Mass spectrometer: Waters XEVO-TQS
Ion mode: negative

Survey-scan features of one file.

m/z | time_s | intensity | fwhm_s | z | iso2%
125.860 | 127 | 2.0e6 | 29 | - | -
265.105 | 129 | 1.9e6 | 61 | - | -
265.361 | 132 | 2.0e6 | 55 | - | -
265.041 | 132 | 1.8e6 | 50 | - | -
233.096 | 132 | 1.7e6 | 37 | - | -
141.097 | 134 | 8.1e6 | 40 | - | -
498.503 | 134 | 2.6e6 | 61 | - | -
136.104 | 134 | 2.0e6 | 32 | - | -
479.491 | 134 | 1.8e6 | 24 | - | -
267.346 | 137 | 1.8e6 | 40 | - | -
451.646 | 140 | 2.3e6 | 58 | - | -
168.755 | 140 | 1.7e6 | 74 | - | -
478.915 | 142 | 2.3e6 | 24 | - | -
170.804 | 150 | 2.5e6 | 47 | - | -
137.128 | 150 | 2.3e6 | 34 | - | -
151.981 | 150 | 2.1e6 | 76 | - | -
124.003 | 153 | 3.5e6 | 29 | - | -
147.115 | 153 | 3.1e6 | 90 | - | -
120.738 | 153 | 2.1e6 | 53 | - | -
61.451 | 153 | 2.0e6 | 169 | - | -
136.744 | 153 | 1.9e6 | 79 | - | -
146.539 | 156 | 2.8e6 | 29 | - | -
146.667 | 156 | 2.7e6 | 26 | - | -
169.011 | 156 | 2.3e6 | 53 | - | -
152.237 | 156 | 2.0e6 | 74 | - | -
136.040 | 156 | 1.7e6 | 116 | - | -
268.818 | 158 | 1.7e6 | 32 | - | -
216.963 | 161 | 5.1e6 | 108 | - | -
136.168 | 161 | 2.7e6 | 32 | - | -
201.150 | 161 | 2.0e6 | 42 | - | -
256.014 | 163 | 2.4e6 | 29 | - | -
156.783 | 166 | 1.8e6 | 32 | - | -
180.407 | 166 | 1.7e6 | 29 | - | -
89.046 | 169 | 2.3e6 | 40 | - | -
114.400 | 169 | 2.2e6 | 32 | - | -
266.961 | 171 | 2.4e6 | 26 | - | -
137.192 | 171 | 2.0e6 | 29 | - | -
255.566 | 177 | 4.0e6 | 29 | - | -
498.375 | 177 | 1.7e6 | 61 | - | -
146.923 | 179 | 4.8e6 | 18 | - | -
146.795 | 179 | 3.4e6 | 13 | - | -
146.987 | 179 | 3.3e6 | 13 | - | -
146.603 | 179 | 2.7e6 | 47 | - | -
156.975 | 179 | 1.8e6 | 61 | - | -
146.731 | 182 | 2.7e6 | 32 | - | -
449.597 | 182 | 2.4e6 | 40 | - | -
135.847 | 182 | 1.8e6 | 29 | - | -
136.808 | 184 | 2.4e6 | 18 | - | -
61.835 | 187 | 7.4e6 | 105 | - | -
282.838 | 187 | 4.6e6 | 84 | - | -
89.174 | 187 | 3.0e6 | 18 | - | -
171.444 | 187 | 2.3e6 | 74 | - | -
267.025 | 190 | 2.4e6 | 11 | - | -
256.398 | 190 | 1.7e6 | 92 | - | -
172.340 | 192 | 1.9e6 | 32 | - | -
217.155 | 195 | 5.4e6 | 42 | - | -
88.662 | 195 | 2.3e6 | 26 | - | -
267.154 | 195 | 1.9e6 | 34 | - | -
201.214 | 195 | 1.8e6 | 26 | - | -
121.250 | 195 | 1.8e6 | 50 | - | -
266.769 | 195 | 1.7e6 | 71 | - | -
200.894 | 198 | 2.1e6 | 29 | - | -
266.705 | 198 | 1.9e6 | 55 | - | -
172.276 | 200 | 2.1e6 | 24 | - | -
283.798 | 200 | 1.7e6 | 24 | - | -
217.091 | 203 | 5.1e6 | 55 | - | -
89.110 | 203 | 2.8e6 | 13 | - | -
137.064 | 203 | 2.3e6 | 84 | - | -
170.868 | 203 | 2.0e6 | 37 | - | -
216.450 | 206 | 2.7e6 | 82 | - | -
125.796 | 206 | 1.7e6 | 55 | - | -
121.122 | 213 | 2.8e6 | 40 | - | -
123.939 | 213 | 2.4e6 | 66 | - | -
123.875 | 216 | 2.5e6 | 76 | - | -
136.616 | 216 | 2.0e6 | 45 | - | -
119.009 | 216 | 1.8e6 | 11 | - | -
479.299 | 216 | 1.7e6 | 18 | - | -
136.936 | 219 | 2.6e6 | 63 | - | -
92.888 | 219 | 2.1e6 | 40 | - | -
128.037 | 219 | 1.9e6 | 69 | - | -
118.881 | 221 | 1.9e6 | 42 | - | -
264.785 | 224 | 2.2e6 | 26 | - | -
157.167 | 227 | 2.6e6 | 13 | - | -
140.649 | 229 | 8.1e6 | 13 | - | -
140.521 | 229 | 4.8e6 | 40 | - | -
88.982 | 229 | 2.0e6 | 50 | - | -
140.777 | 232 | 8.5e6 | 37 | - | -
141.161 | 232 | 8.4e6 | 32 | - | -
140.905 | 232 | 8.2e6 | 18 | - | -
140.585 | 232 | 6.0e6 | 37 | - | -
141.289 | 232 | 5.5e6 | 21 | - | -
140.457 | 232 | 2.5e6 | 50 | - | -
123.683 | 232 | 2.3e6 | 21 | - | -
256.526 | 232 | 1.8e6 | 26 | - | -
93.208 | 232 | 1.8e6 | 71 | - | -
146.859 | 235 | 3.1e6 | 13 | - | -
146.667 | 235 | 2.2e6 | 40 | - | -
147.179 | 235 | 2.2e6 | 37 | - | -
123.747 | 235 | 2.0e6 | 90 | - | -
118.945 | 235 | 1.7e6 | 32 | - | -
123.811 | 237 | 2.0e6 | 79 | - | -
141.417 | 237 | 1.8e6 | 29 | - | -
451.390 | 240 | 2.3e6 | 24 | - | -
256.014 | 240 | 2.0e6 | 45 | - | -
215.106 | 240 | 1.7e6 | 29 | - | -
147.244 | 242 | 1.9e6 | 45 | - | -
216.707 | 245 | 5.3e6 | 16 | - | -
120.802 | 245 | 3.1e6 | 18 | - | -
186.937 | 248 | 1.7e6 | 26 | - | -
123.875 | 248 | 1.7e6 | 18 | - | -
120.738 | 250 | 3.2e6 | 16 | - | -
164.786 | 253 | 5.1e6 | 129 | - | -
164.658 | 256 | 5.3e6 | 26 | - | -
116.704 | 256 | 2.8e6 | 42 | - | -
477.827 | 256 | 2.4e6 | 16 | - | -
179.831 | 258 | 2.7e6 | 26 | - | -
120.674 | 258 | 2.2e6 | 50 | - | -
127.973 | 261 | 2.0e6 | 76 | - | -
164.978 | 264 | 6.3e6 | 100 | - | -
121.314 | 264 | 2.0e6 | 29 | - | -
187.065 | 264 | 1.8e6 | 105 | - | -
164.722 | 266 | 5.8e6 | 82 | - | -
164.593 | 266 | 5.0e6 | 63 | - | -
164.529 | 266 | 3.5e6 | 26 | - | -
171.700 | 266 | 2.1e6 | 40 | - | -
187.001 | 266 | 1.7e6 | 53 | - | -
121.186 | 269 | 2.5e6 | 113 | - | -
498.503 | 269 | 1.8e6 | 21 | - | -
120.930 | 271 | 3.6e6 | 34 | - | -
120.866 | 271 | 3.3e6 | 32 | - | -
61.579 | 274 | 5.1e6 | 76 | - | -
187.129 | 274 | 2.0e6 | 34 | - | -
62.027 | 277 | 6.6e6 | 55 | - | -
169.075 | 277 | 1.9e6 | 24 | - | -
120.610 | 277 | 1.8e6 | 42 | - | -
121.250 | 279 | 2.3e6 | 29 | - | -
136.680 | 279 | 2.1e6 | 95 | - | -
200.894 | 279 | 1.9e6 | 32 | - | -
116.833 | 282 | 3.4e6 | 21 | - | -
164.465 | 282 | 3.0e6 | 63 | - | -
201.214 | 282 | 2.6e6 | 50 | - | -
146.603 | 282 | 2.2e6 | 18 | - | -
165.362 | 285 | 2.9e6 | 45 | - | -
128.165 | 285 | 2.5e6 | 21 | - | -
88.726 | 285 | 2.3e6 | 40 | - | -
186.937 | 285 | 2.0e6 | 37 | - | -
123.747 | 285 | 1.9e6 | 26 | - | -
165.298 | 287 | 5.1e6 | 40 | - | -
121.058 | 287 | 2.9e6 | 66 | - | -
478.595 | 290 | 2.1e6 | 11 | - | -
187.257 | 290 | 2.1e6 | 32 | - | -
216.514 | 290 | 2.0e6 | 34 | - | -
201.086 | 290 | 1.7e6 | 37 | - | -
120.738 | 293 | 3.1e6 | 40 | - | -
266.833 | 293 | 1.8e6 | 47 | - | -
171.956 | 295 | 2.0e6 | 26 | - | -
164.850 | 298 | 5.7e6 | 42 | - | -
165.170 | 298 | 5.3e6 | 95 | - | -
451.070 | 300 | 1.7e6 | 21 | - | -
165.106 | 303 | 5.5e6 | 84 | - | -
156.719 | 306 | 1.8e6 | 26 | - | -
119.137 | 308 | 2.2e6 | 50 | - | -
186.873 | 308 | 2.1e6 | 26 | - | -
134.759 | 308 | 1.8e6 | 37 | - | -
120.994 | 311 | 3.4e6 | 32 | - | -
157.039 | 311 | 1.7e6 | 37 | - | -
264.913 | 314 | 2.2e6 | 50 | - | -
116.512 | 316 | 2.1e6 | 58 | - | -
478.723 | 319 | 1.7e6 | 13 | - | -
200.958 | 322 | 2.6e6 | 26 | - | -
187.129 | 322 | 2.2e6 | 21 | - | -
200.829 | 322 | 1.9e6 | 45 | - | -
146.795 | 324 | 1.7e6 | 11 | - | -
116.448 | 327 | 2.0e6 | 42 | - | -
478.403 | 329 | 3.4e6 | 11 | - | -
217.283 | 329 | 2.2e6 | 32 | - | -
284.118 | 329 | 2.1e6 | 21 | - | -
119.009 | 329 | 1.8e6 | 100 | - | -
124.067 | 332 | 1.7e6 | 37 | - | -
498.759 | 337 | 1.7e6 | 84 | - | -
114.848 | 340 | 3.6e6 | 53 | - | -
172.916 | 340 | 3.2e6 | 11 | - | -
147.051 | 340 | 2.3e6 | 32 | - | -
266.961 | 340 | 2.2e6 | 34 | - | -
498.887 | 343 | 2.2e6 | 18 | - | -
201.342 | 343 | 2.2e6 | 13 | - | -
147.244 | 345 | 1.9e6 | 26 | - | -
256.142 | 345 | 1.8e6 | 34 | - | -
168.755 | 345 | 1.8e6 | 34 | - | -
282.646 | 345 | 1.7e6 | 66 | - | -
478.531 | 348 | 2.3e6 | 24 | - | -
123.619 | 348 | 1.8e6 | 24 | - | -
165.042 | 353 | 5.5e6 | 134 | - | -
196.860 | 356 | 1.8e6 | 18 | - | -
232.775 | 358 | 1.8e6 | 24 | - | -
114.784 | 361 | 4.1e6 | 34 | - | -
283.350 | 361 | 2.9e6 | 53 | - | -
264.977 | 361 | 1.9e6 | 55 | - | -
118.625 | 361 | 1.7e6 | 50 | - | -
194.812 | 364 | 2.3e6 | 24 | - | -
